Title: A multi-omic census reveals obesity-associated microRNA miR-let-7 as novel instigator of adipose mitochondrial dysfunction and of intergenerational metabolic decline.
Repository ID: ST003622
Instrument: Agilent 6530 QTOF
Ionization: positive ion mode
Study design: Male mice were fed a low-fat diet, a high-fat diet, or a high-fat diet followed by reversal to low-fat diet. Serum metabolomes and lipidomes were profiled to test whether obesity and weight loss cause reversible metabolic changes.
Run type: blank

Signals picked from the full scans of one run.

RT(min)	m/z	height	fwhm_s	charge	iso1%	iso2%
9.18	102.079	7.9e2	6	-	-	-
9.19	263.079	1.4e3	6	-	-	-
9.19	114.069	1.3e3	4	-	-	-
9.19	426.310	1.2e3	6	-	-	-
9.19	304.300	1.1e3	12	-	-	-
9.19	352.342	1.3e3	2	-	-	-
9.19	944.988	1.1e3	7	-	-	-
9.20	340.358	2.6e3	17	-	-	-
9.20	861.606	8.1e2	5	-	-	-
9.20	598.623	7.8e2	6	1	53	-
9.21	498.902	1.8e3	19	-	-	-
9.21	959.960	1.3e3	4	-	-	-
9.21	144.033	9.0e2	8	-	-	-
9.21	393.294	7.8e2	3	-	-	-
9.22	722.505	1.5e3	14	-	-	-
9.22	565.326	8.6e2	10	-	-	-
9.22	147.078	1.3e3	8	-	-	-
9.22	471.280	7.5e2	6	-	-	-
9.23	103.131	1.6e3	54	-	-	-
9.23	678.477	9.5e2	17	-	-	-
9.23	298.347	9.5e2	11	-	-	-
9.23	418.298	8.8e2	2	-	-	-
9.23	326.523	7.9e2	3	-	-	-
9.23	455.312	2.6e3	7	-	-	-
9.24	294.939	1.5e3	20	-	-	-
9.24	426.310	1.2e3	7	-	-	-
9.24	217.105	2.4e3	22	-	-	-
9.24	352.337	1.5e3	4	-	-	-
9.24	263.076	1.4e3	7	-	-	-
9.24	509.283	8.2e2	17	-	-	-
9.25	147.983	1.9e3	47	-	-	-
9.25	360.337	8.6e2	2	-	-	-
9.25	425.362	8.1e2	5	-	-	-
9.25	106.953	7.7e2	9	-	-	-
9.25	239.151	7.5e2	7	-	-	-
9.26	906.824	7.8e2	16	-	-	-
9.26	104.107	1.5e3	35	-	-	-
9.26	276.170	1.1e3	2	-	-	-
9.26	456.319	7.8e2	4	-	-	-
9.27	229.273	1.2e3	21	-	-	-
9.27	242.926	1.4e3	19	-	-	-
9.27	900.442	7.5e2	21	-	-	-
9.28	327.193	1.2e3	4	-	-	-
9.28	108.077	8.7e2	6	-	-	-
9.28	566.890	2.1e3	19	-	-	-
9.28	997.692	1.2e3	20	-	-	-
9.28	136.053	9.5e2	3	-	-	-
9.29	702.861	1.0e3	14	-	-	-
9.29	271.154	1.0e3	12	-	-	-
9.29	326.522	8.8e2	3	-	-	-
9.29	694.141	8.1e2	4	-	-	-
9.30	327.198	7.5e2	3	-	-	-
9.31	227.126	2.5e3	39	-	-	-
9.31	159.023	1.3e3	8	-	-	-
9.31	770.851	9.4e2	16	-	-	-
9.32	145.077	2.6e3	2	-	-	-
9.32	407.206	1.0e3	9	-	-	-
9.32	514.877	7.8e2	10	-	-	-
9.33	443.310	1.8e3	3	-	-	-
9.33	722.504	9.9e2	15	1	46	-
9.33	360.340	9.5e2	7	-	-	-
9.33	446.887	9.5e2	10	-	-	-
9.33	128.149	8.9e2	2	-	-	-
9.34	899.440	1.2e3	24	-	-	-
9.34	766.530	1.1e3	18	-	-	-
9.34	329.192	8.6e2	5	-	-	-
9.34	145.079	2.7e3	21	-	-	-
9.34	406.206	1.7e3	3	-	-	-
9.34	284.322	1.0e3	3	-	-	-
9.34	107.967	8.2e2	11	-	-	-
9.35	59.061	1.7e3	74	-	-	-
9.35	64.081	1.6e3	30	-	-	-
9.35	352.339	1.4e3	10	-	-	-
9.35	426.317	9.7e2	4	-	-	-
9.35	678.472	9.6e2	3	-	-	-
9.35	116.107	8.0e2	3	-	-	-
9.35	261.132	1.4e3	18	-	-	-
9.35	378.897	8.6e2	7	-	-	-
9.36	147.077	1.3e3	20	-	-	-
9.36	459.273	1.2e3	4	-	-	-
9.36	114.071	1.0e3	3	-	-	-
9.37	944.987	1.3e3	2	-	-	-
9.37	242.925	1.4e3	8	-	-	-
9.37	331.207	9.4e2	7	-	-	-
9.37	694.148	8.2e2	4	-	-	-
9.37	140.067	8.1e2	11	-	-	-
9.38	485.186	1.4e3	9	-	-	-
9.38	501.164	1.3e3	19	-	-	-
9.38	894.485	9.0e2	8	-	-	-
9.38	998.706	7.9e2	7	-	-	-
9.38	263.078	3.6e3	4	1	18	-
9.38	159.027	2.3e3	2	-	-	-
9.38	716.122	1.7e3	7	1	43	-
9.38	459.278	1.2e3	13	-	-	-
9.38	64.104	8.9e2	13	-	-	-
9.38	456.310	8.7e2	14	-	-	-
9.38	128.151	8.5e2	5	-	-	-
9.38	514.871	7.5e2	5	-	-	-
9.39	959.964	2.5e3	8	1	24	-
9.39	122.092	2.3e3	8	-	-	-
9.39	417.302	2.0e3	10	1	41	-
9.39	136.056	1.1e3	19	-	-	-
9.39	90.935	8.9e2	21	-	-	-
9.39	481.235	7.9e2	10	-	-	-
9.39	135.003	7.7e2	11	-	-	-
9.39	106.951	7.5e2	10	-	-	-
9.39	100.184	1.2e3	13	-	-	-
9.39	195.124	1.1e3	12	-	-	-
9.40	460.275	7.7e2	7	-	-	-
9.40	294.180	1.1e3	9	-	-	-
9.41	276.169	1.3e3	12	-	-	-
9.42	485.194	1.3e3	7	-	-	-
9.42	340.361	1.2e3	5	-	-	-
9.42	273.168	9.5e2	3	-	-	-
9.43	1013.669	9.7e2	34	-	-	-
9.43	294.943	8.0e2	1	-	-	-
9.43	471.282	7.8e2	3	-	-	-
9.44	766.531	1.0e3	10	-	-	-
9.44	861.604	9.9e2	4	-	-	-
9.44	107.968	8.2e2	4	-	-	-
9.44	178.123	1.9e3	16	-	-	-
9.44	443.304	1.8e3	12	-	-	-
9.44	273.165	9.7e2	5	-	-	-
9.44	150.026	8.7e2	10	-	-	-
9.44	64.106	8.0e2	2	-	-	-
9.44	128.149	7.5e2	7	-	-	-
9.45	158.153	1.1e3	17	-	-	-
9.45	915.415	1.0e3	17	-	-	-
9.45	418.296	8.8e2	5	-	-	-
9.45	159.022	1.1e3	2	-	-	-
9.45	156.042	8.1e2	7	-	-	-
9.46	329.198	8.7e2	3	-	-	-
9.47	703.571	1.0e3	7	-	-	-
9.47	810.553	7.8e2	5	-	-	-
9.47	124.087	9.7e2	24	-	-	-
9.48	916.410	7.7e2	12	-	-	-
9.48	306.895	1.4e3	4	-	-	-
9.48	368.419	9.1e2	3	-	-	-
9.49	140.069	1.1e3	9	-	-	-
9.49	159.026	1.4e3	5	-	-	-
9.49	114.957	1.1e3	5	-	-	-
9.50	521.240	1.5e3	8	-	-	-
9.50	397.234	1.1e3	7	-	-	-
9.50	84.946	1.1e3	2	-	-	-
9.50	201.975	1.1e3	2	-	-	-
9.51	279.150	3.3e3	8	-	-	-
9.51	284.911	1.6e3	6	-	-	-
9.51	86.948	1.2e3	5	-	-	-
9.51	238.907	9.0e2	3	-	-	-
9.51	694.141	7.8e2	8	-	-	-
9.51	126.962	2.1e3	8	-	-	-
9.51	141.977	1.3e3	2	-	-	-
9.51	173.079	1.2e3	12	-	-	-
9.51	102.958	1.0e3	3	-	-	-
9.51	264.006	7.8e2	6	-	-	-
9.52	85.941	2.4e3	4	-	-	-
9.52	147.952	2.2e3	6	-	-	-
9.52	211.945	1.4e3	5	-	-	-
9.52	227.124	1.3e3	8	-	-	-
9.52	422.318	1.2e3	2	-	-	-
9.52	138.980	1.1e3	9	-	-	-
9.52	346.131	1.1e3	7	-	-	-
9.52	106.047	1.0e3	10	-	-	-
9.52	501.161	1.0e3	2	1	40	-
9.52	140.067	8.1e2	5	-	-	-
9.53	279.653	1.6e3	6	-	-	-
9.53	190.979	1.5e3	17	-	-	-
9.53	127.972	8.9e2	4	-	-	-
9.53	273.168	8.0e2	2	-	-	-
9.53	113.944	8.0e2	6	-	-	-
9.53	431.147	7.7e2	2	-	-	-
9.53	487.287	7.5e2	6	-	-	-
9.53	92.505	3.3e3	9	-	-	-
9.53	211.949	1.4e3	4	-	-	-
9.53	87.937	9.2e2	10	-	-	-
9.53	256.301	8.9e2	2	-	-	-
9.54	111.944	9.4e2	5	-	-	-
9.54	90.938	8.7e2	6	-	-	-
9.54	716.127	8.1e2	12	-	-	-
9.54	280.148	1.8e3	7	-	-	-
9.54	111.522	9.7e2	5	-	-	-
9.54	873.616	8.1e2	12	-	-	-
9.55	60.046	3.3e3	17	-	-	-
9.55	458.276	2.8e3	23	-	-	-
9.55	295.884	1.6e3	2	-	-	-
9.55	459.273	1.3e3	12	-	-	-
9.55	195.124	1.3e3	6	-	-	-
9.55	334.911	1.2e3	5	-	-	-
9.55	354.930	9.6e2	9	-	-	-
9.55	332.915	2.0e3	5	-	-	-
9.55	352.340	1.4e3	5	-	-	-
9.55	93.504	8.0e2	12	-	-	-
9.56	295.880	1.9e3	4	-	-	-
9.56	861.612	1.6e3	6	1	34	-
9.56	226.007	8.1e2	2	-	-	-
9.56	875.588	7.9e2	5	-	-	-
9.56	106.085	7.7e2	8	-	-	-
9.56	259.935	1.3e3	3	-	-	-
9.56	152.035	1.1e3	6	-	-	-
9.56	455.314	1.0e3	2	1	48	-
9.56	263.897	8.6e2	6	-	-	-
9.57	139.986	2.3e3	6	-	-	-
9.57	252.859	1.7e3	5	-	-	-
9.57	257.939	1.5e3	5	-	-	-
9.57	421.844	1.1e3	6	-	-	-
9.57	270.167	9.4e2	2	-	-	-
9.58	232.890	2.5e3	5	-	-	-
9.58	137.962	8.8e2	2	-	-	-
9.58	300.880	8.1e2	3	-	-	-
9.58	114.954	7.6e2	5	-	-	-
9.58	503.270	1.2e3	6	-	-	-
9.58	128.018	1.2e3	7	-	-	-
9.58	153.032	9.4e2	4	-	-	-
9.58	127.976	9.2e2	3	-	-	-
9.59	112.018	2.8e3	8	-	-	-
9.59	275.915	1.8e3	5	-	-	-
9.59	169.045	1.1e3	7	-	-	-
9.59	274.910	9.2e2	3	-	-	-
9.59	92.006	2.9e3	7	-	-	-
9.59	70.992	2.3e3	10	-	-	-
9.59	275.912	2.0e3	4	-	-	-
9.59	250.860	1.4e3	4	-	-	-
9.59	239.968	9.5e2	4	-	-	-
9.60	178.120	1.3e3	3	-	-	-
9.60	227.126	1.1e3	8	-	-	-
9.60	288.895	1.1e3	4	-	-	-
9.60	129.978	7.5e2	8	-	-	-
9.60	255.942	2.6e3	6	-	-	-
9.60	214.918	1.8e3	4	-	-	-
9.60	201.978	1.2e3	4	-	-	-
9.60	419.845	1.2e3	3	1	44	-
9.60	314.944	1.0e3	5	-	-	-
9.60	249.653	8.8e2	3	-	-	-
9.60	279.648	7.5e2	3	-	-	-
9.61	126.986	1.8e3	3	-	-	-
9.61	82.023	1.2e3	6	-	-	-
9.61	519.241	8.5e2	6	-	-	-
9.62	127.149	1.0e3	2	-	-	-
9.62	136.060	9.7e2	3	-	-	-
9.62	298.881	7.9e2	5	-	-	-
9.62	278.152	7.4e2	4	-	-	-
9.63	89.009	2.6e3	7	-	-	-
9.63	270.920	1.1e3	4	-	-	-
9.63	181.989	3.2e3	9	-	-	-
9.63	330.917	1.3e3	6	-	-	-
9.63	168.016	1.3e3	8	-	-	-
9.63	155.966	8.0e2	3	-	-	-
9.64	286.896	2.3e3	3	-	-	-
9.64	248.862	1.2e3	5	-	-	-
9.64	83.518	8.1e2	2	-	-	-
9.64	286.893	2.6e3	8	-	-	-
9.64	168.919	7.5e2	6	-	-	-
9.65	417.846	1.5e3	7	-	-	-
9.65	96.969	1.2e3	3	-	-	-
9.65	297.879	9.4e2	8	-	-	-
9.65	147.982	1.4e3	4	-	-	-
9.65	196.995	1.1e3	15	-	-	-
9.66	133.972	2.5e3	8	-	-	-
9.66	272.913	1.4e3	8	-	-	-
9.66	151.952	1.2e3	5	-	-	-
9.66	376.820	1.1e3	6	-	-	-
9.66	201.978	1.1e3	4	-	-	-
9.66	83.940	8.8e2	13	-	-	-
9.66	185.993	1.5e3	2	-	-	-
9.66	297.884	9.8e2	3	-	-	-
9.66	326.934	8.1e2	3	-	-	-
9.67	149.952	2.1e3	11	-	-	-
9.67	153.957	1.2e3	6	-	-	-
9.67	359.820	8.8e2	3	-	-	-
9.67	250.969	8.5e2	3	-	-	-
9.67	259.892	8.0e2	2	-	-	-
9.67	209.946	9.9e2	6	-	-	-
9.67	247.873	9.6e2	2	-	-	-
9.68	328.916	3.3e3	7	-	-	-
9.68	295.884	1.4e3	7	-	-	-
9.68	185.987	1.3e3	7	-	-	-
9.68	363.790	1.2e3	5	-	-	-
9.68	359.817	1.1e3	6	-	-	-
9.68	261.891	8.3e2	7	-	-	-
9.69	285.895	2.9e3	8	-	-	-
9.69	56.943	2.9e3	14	-	-	-
9.69	110.016	3.2e3	15	-	-	-
9.69	304.892	1.8e3	13	-	-	-
9.69	318.797	1.2e3	4	-	-	-
9.69	137.966	1.1e3	17	-	-	-
9.69	364.797	8.5e2	4	-	-	-
9.70	318.792	1.2e3	4	-	-	-
9.70	363.797	1.1e3	5	-	-	-
9.70	109.946	3.4e3	10	-	-	-
9.70	55.935	1.4e3	14	-	-	-
9.70	299.907	1.4e3	3	-	-	-
9.70	147.979	1.3e3	5	-	-	-
9.70	220.972	9.4e2	3	-	-	-
9.71	159.021	2.0e3	3	-	-	-
9.71	95.967	1.6e3	4	-	-	-
9.71	129.016	1.6e3	5	-	-	-
9.71	944.998	1.2e3	9	-	-	-
9.71	262.003	8.6e2	8	-	-	-
9.71	130.966	7.7e2	3	-	-	-
9.71	112.959	1.5e3	4	-	-	-
9.71	79.943	8.3e2	9	-	-	-
9.72	113.963	3.0e3	15	-	-	-
9.72	87.510	1.3e3	7	-	-	-
9.72	200.995	2.1e3	15	-	-	-
9.72	155.969	8.8e2	10	-	-	-
9.72	250.975	7.6e2	2	-	-	-
9.73	72.938	2.6e3	16	-	-	-
9.73	126.976	8.4e2	2	-	-	-
9.73	69.496	8.0e2	4	-	-	-
9.74	100.158	1.3e3	4	-	-	-
9.74	201.980	1.2e3	2	-	-	-
9.74	276.896	8.2e2	5	-	-	-
9.75	170.963	1.6e3	2	-	-	-
9.75	178.990	1.3e3	16	-	-	-
9.75	279.861	2.0e3	3	-	-	-
9.75	320.885	1.6e3	4	-	-	-
9.75	118.909	1.4e3	3	-	-	-
9.75	129.934	8.0e2	2	-	-	-
9.76	318.886	2.8e3	5	-	-	-
9.76	294.862	1.3e3	3	-	-	-
9.76	308.862	1.2e3	3	-	-	-
9.76	236.833	8.6e2	4	-	-	-
9.76	120.966	8.5e2	3	-	-	-
9.76	394.788	7.7e2	2	-	-	-
9.76	90.905	1.9e3	2	-	-	-
9.76	130.963	1.6e3	4	-	-	-
9.76	42.034	1.5e3	16	-	-	-
9.76	289.889	1.4e3	3	-	-	-
9.76	95.962	1.4e3	4	-	-	-
9.76	67.935	1.1e3	12	-	-	-
9.76	303.898	8.5e2	1	-	-	-
9.77	147.983	1.2e3	4	-	-	-
9.77	529.497	8.0e2	8	-	-	-
9.77	156.968	1.3e3	11	-	-	-
9.77	420.316	1.1e3	4	-	-	-
9.78	108.962	3.5e3	16	-	-	-
9.78	247.941	1.6e3	3	-	-	-
9.78	289.893	1.1e3	6	-	-	-
9.78	250.969	1.1e3	2	-	-	-
9.78	259.892	7.8e2	5	-	-	-
9.79	299.911	1.5e3	5	-	-	-
9.79	241.884	2.4e3	4	-	-	-
9.79	282.911	1.8e3	6	-	-	-
9.79	249.942	8.0e2	11	-	-	-
9.79	160.961	8.0e2	3	-	-	-
9.80	137.963	8.2e2	3	-	-	-
9.80	242.897	7.7e2	3	-	-	-
9.80	127.458	1.3e3	14	-	-	-
9.80	183.131	1.2e3	7	-	-	-
9.81	152.477	9.1e2	8	-	-	-
9.81	420.322	8.4e2	3	-	-	-
9.81	150.988	1.3e3	10	-	-	-
9.81	123.966	9.0e2	9	-	-	-
9.81	129.013	8.1e2	6	-	-	-
9.81	276.892	7.5e2	1	-	-	-
9.82	959.972	7.7e2	2	-	-	-
9.82	299.912	8.9e2	3	-	-	-
9.83	153.960	9.0e2	3	-	-	-
9.83	132.001	1.1e3	12	-	-	-
9.83	209.943	8.0e2	3	-	-	-
9.84	100.932	1.4e3	3	-	-	-
9.84	178.122	9.1e2	15	-	-	-
9.84	391.281	7.9e2	9	-	-	-
9.85	363.787	8.2e2	4	-	-	-
9.85	199.027	7.6e2	11	-	-	-
9.87	145.979	1.1e3	6	-	-	-
9.87	286.890	8.0e2	4	-	-	-
9.88	176.971	7.6e2	2	-	-	-
9.89	143.992	8.7e2	3	-	-	-
9.91	140.990	1.1e3	3	-	-	-
9.92	136.055	7.9e2	4	-	-	-
9.93	171.991	1.2e3	12	-	-	-
9.93	144.035	8.8e2	5	-	-	-
9.93	209.948	7.7e2	5	-	-	-
9.93	137.967	7.7e2	6	-	-	-
9.97	159.062	8.8e2	5	-	-	-
9.98	179.991	1.2e3	8	-	-	-
9.98	199.029	9.3e2	4	-	-	-
9.98	145.975	9.0e2	3	-	-	-
10.00	171.991	1.1e3	4	-	-	-
10.01	959.963	1.2e3	7	-	-	-
